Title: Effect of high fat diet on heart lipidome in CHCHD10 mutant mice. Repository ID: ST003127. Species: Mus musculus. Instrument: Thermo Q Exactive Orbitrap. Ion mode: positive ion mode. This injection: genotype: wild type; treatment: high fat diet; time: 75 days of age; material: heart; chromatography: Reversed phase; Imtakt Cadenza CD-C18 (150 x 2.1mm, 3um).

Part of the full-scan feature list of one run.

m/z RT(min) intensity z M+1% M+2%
337.273 12.29 5.1e5 1 26 -
793.498 12.29 4.6e5 1 46 12
422.293 12.43 3.4e5 1 25 -
360.323 12.45 1.9e6 1 27 -
303.304 12.45 8.9e5 1 26 -
321.315 12.49 4.8e6 1 24 4
338.358 12.49 5.1e5 - - -
312.325 12.51 4.1e5 1 21 -
832.511 12.53 2.1e6 1 54 17
854.492 12.55 6.7e5 1 47 19
512.467 12.57 1.1e6 1 34 6
842.589 12.65 3.6e5 1 46 15
850.535 12.67 1.2e6 1 49 17
826.594 12.69 9.0e5 1 55 -
419.315 12.71 5.5e5 1 25 -
499.331 12.71 5.3e5 1 32 -
883.532 12.71 4.0e5 1 61 20
900.559 12.73 1.1e6 1 51 17
623.503 12.73 7.1e5 1 46 11
798.564 12.73 4.9e5 1 43 -
858.526 12.73 4.3e5 1 50 20
818.565 12.73 3.5e5 1 49 -
905.514 12.75 7.4e5 1 55 17
822.563 12.75 6.5e5 1 50 -
778.537 12.77 6.3e5 1 55 19
824.578 12.77 3.6e5 1 50 -
414.430 12.85 4.4e5 1 29 7
728.522 12.96 5.2e5 1 44 14
612.162 12.96 3.4e5 1 46 35
808.511 13.00 5.0e5 1 49 18
900.550 13.06 1.1e6 1 60 20
970.492 13.06 7.0e5 1 68 30
956.476 13.06 3.6e5 1 59 -
869.372 13.08 1.0e6 1 58 20
914.430 13.08 7.9e5 1 67 20
886.398 13.08 3.9e5 1 56 20
891.353 13.10 5.9e5 1 65 21
907.327 13.10 3.8e5 1 56 23
599.502 13.12 3.8e5 1 42 -
702.506 13.14 4.4e5 1 50 13
876.558 13.14 4.3e5 1 53 -
927.534 13.16 3.8e5 1 52 -
312.326 13.22 1.2e6 1 19 -
621.426 13.22 8.8e5 1 39 8
599.445 13.22 7.0e5 1 38 7
854.568 13.22 3.9e5 1 50 25
754.537 13.24 1.5e6 1 46 14
826.534 13.24 7.8e5 1 49 -
595.411 13.26 1.3e6 1 33 6
573.429 13.28 9.7e5 1 33 -
443.366 13.28 4.5e5 1 32 -
1153.719 13.33 4.6e5 1 57 22
786.506 13.39 2.1e6 1 47 13
808.486 13.39 5.2e5 1 43 13
800.518 13.55 9.2e5 1 52 -
452.518 13.63 6.3e5 1 33 -
802.534 13.65 1.8e6 1 48 -
961.526 13.65 8.8e5 1 58 19
812.556 13.65 4.1e5 1 59 89
819.512 13.65 3.9e5 1 50 -
608.464 13.67 1.2e6 1 39 8
876.549 13.69 4.8e6 1 55 -
884.540 13.69 1.5e6 1 57 21
892.523 13.71 9.5e5 1 57 28
808.574 13.71 4.6e5 - - -
925.539 13.73 6.9e5 1 59 18
907.524 13.73 3.8e5 1 36 -
792.552 13.77 3.9e5 1 58 -
900.557 13.79 2.4e6 1 53 39
905.513 13.79 1.5e6 1 72 -
793.497 13.79 1.4e6 1 49 -
903.559 13.79 8.9e5 1 50 15
771.515 13.79 7.4e5 1 45 -
920.583 13.79 6.5e5 1 50 20
643.528 13.79 6.4e5 - - -
788.542 13.81 2.1e6 1 50 -
599.502 13.81 2.0e6 1 39 11
623.502 13.81 1.8e6 1 45 12
883.531 13.81 9.1e5 - - -
927.495 13.81 5.4e5 1 63 -
815.478 13.81 5.1e5 1 50 -
858.501 13.81 3.9e5 1 45 -
880.583 13.83 6.5e6 1 60 19
836.520 13.83 1.6e6 1 56 18
675.542 13.85 4.4e6 1 41 9
697.524 13.85 6.2e5 1 41 11
678.505 13.87 1.2e6 1 40 9
842.507 13.93 3.8e5 - - -
826.534 13.95 1.9e6 1 54 -
926.575 13.95 5.2e5 1 58 19
649.518 13.95 4.0e5 1 35 12
931.529 13.95 3.6e5 1 64 19
795.513 14.03 1.2e6 1 49 16
762.506 14.03 9.0e5 1 49 20
337.273 14.03 7.1e5 1 22 -
790.558 14.05 1.2e6 1 50 -
339.289 14.05 8.0e5 1 27 -
773.530 14.05 7.1e5 1 57 16
817.494 14.05 4.6e5 1 49 -
851.595 14.11 4.1e5 - - -
